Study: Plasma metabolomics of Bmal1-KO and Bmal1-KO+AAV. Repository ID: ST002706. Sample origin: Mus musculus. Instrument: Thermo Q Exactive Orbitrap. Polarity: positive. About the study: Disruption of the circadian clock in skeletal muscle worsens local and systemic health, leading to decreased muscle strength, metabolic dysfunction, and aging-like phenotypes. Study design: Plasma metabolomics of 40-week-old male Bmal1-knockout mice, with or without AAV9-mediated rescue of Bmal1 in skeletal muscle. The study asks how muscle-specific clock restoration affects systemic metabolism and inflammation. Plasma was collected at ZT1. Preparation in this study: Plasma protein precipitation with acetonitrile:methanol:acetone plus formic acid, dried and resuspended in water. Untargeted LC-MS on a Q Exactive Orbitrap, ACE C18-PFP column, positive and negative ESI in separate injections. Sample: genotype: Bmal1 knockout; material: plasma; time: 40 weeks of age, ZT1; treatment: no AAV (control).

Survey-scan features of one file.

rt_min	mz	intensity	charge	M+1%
11.59	345.111	9.4e4	-	-
11.59	135.558	1.7e5	-	-
11.60	569.215	1.6e5	1	22
11.60	613.187	1.1e5	1	42
11.60	389.646	9.2e4	-	-
11.60	597.214	8.2e5	1	33
11.60	862.346	3.8e5	1	46
11.60	884.328	2.5e5	1	50
11.60	207.112	2.1e5	-	-
11.60	79.054	1.6e5	-	-
11.60	840.357	1.5e5	1	33
11.60	326.075	1.4e5	-	-
11.60	451.163	1.3e5	-	-
11.60	152.551	1.3e5	-	-
11.60	183.079	1.3e5	-	-
11.60	229.550	1.1e5	-	-
11.60	818.369	9.9e4	1	59
11.60	249.562	9.2e4	-	-
11.60	207.054	5.2e5	2	22
11.60	81.521	4.5e5	-	-
11.60	144.563	4.5e5	-	-
11.60	333.583	2.9e5	2	40
11.60	834.345	2.6e5	1	51
11.60	361.613	1.5e5	-	-
11.60	553.247	1.3e5	-	-
11.60	856.327	1.3e5	1	53
11.60	220.180	1.1e5	-	-
11.60	204.138	1.1e5	-	-
11.60	531.268	1.1e5	-	-
11.60	156.572	9.3e4	-	-
11.60	205.572	9.0e4	-	-
11.61	145.028	8.5e5	-	-
11.61	190.086	7.2e5	-	-
11.61	232.057	5.4e5	-	-
11.61	192.065	4.4e5	-	-
11.61	91.054	3.9e5	1	9
11.61	304.094	2.9e5	-	-
11.61	121.078	2.4e5	-	-
11.61	591.206	2.3e5	1	33
11.61	154.034	7.5e5	2	17
11.61	77.039	4.4e5	-	-
11.61	143.547	4.4e5	-	-
11.61	107.049	4.3e5	-	-
11.61	148.076	3.2e5	-	-
11.61	181.122	2.1e5	-	-
11.61	132.038	2.0e5	-	-
11.61	185.059	1.9e5	-	-
11.61	79.054	1.5e5	-	-
11.61	104.062	1.2e5	-	-
11.61	157.553	1.1e5	-	-
11.61	233.092	8.8e4	-	-
11.61	118.065	7.7e5	1	10
11.61	149.023	3.2e5	-	-
11.61	156.071	2.8e5	-	-
11.61	901.351	1.4e5	1	57
11.61	289.048	1.1e5	-	-
11.61	119.073	1.1e5	-	-
11.61	137.040	9.4e4	-	-
11.62	229.048	3.9e5	-	-
11.62	144.081	3.6e5	-	-
11.62	349.111	1.8e5	-	-
11.62	145.064	1.5e5	-	-
11.62	145.529	1.4e5	-	-
11.62	74.024	9.3e4	-	-
11.62	675.234	8.8e4	-	-
11.62	330.075	8.7e4	-	-
11.62	343.104	6.7e5	1	21
11.62	253.142	3.7e5	-	-
11.62	636.225	3.4e5	1	29
11.62	271.068	2.8e5	-	-
11.62	592.260	1.8e5	1	50
11.62	223.096	1.6e5	-	-
11.62	117.057	1.3e5	-	-
11.62	151.533	1.1e5	-	-
11.62	301.074	9.0e4	-	-
11.62	631.271	3.5e5	1	38
11.62	653.253	3.2e5	1	36
11.63	187.086	4.1e5	-	-
11.63	203.081	1.7e5	-	-
11.63	147.068	1.5e5	-	-
11.63	170.059	1.2e5	-	-
11.63	132.081	3.1e5	-	-
11.63	280.096	1.7e5	-	-
11.63	609.289	1.0e5	-	-
11.63	164.534	1.7e5	-	-
11.63	248.554	8.9e4	-	-
11.64	350.206	2.8e5	1	22
11.64	304.140	1.3e5	-	-
11.64	279.093	7.5e5	-	-
11.64	151.544	9.5e4	-	-
11.65	81.521	3.5e5	-	-
11.65	163.052	8.7e4	-	-
11.65	79.018	1.5e5	-	-
11.65	185.046	1.3e5	-	-
11.65	88.024	9.1e4	-	-
11.66	244.190	9.5e4	-	-
11.66	343.295	1.6e5	1	19
11.66	115.112	1.2e5	-	-
11.67	88.076	2.2e5	-	-
11.67	227.164	2.7e5	1	15
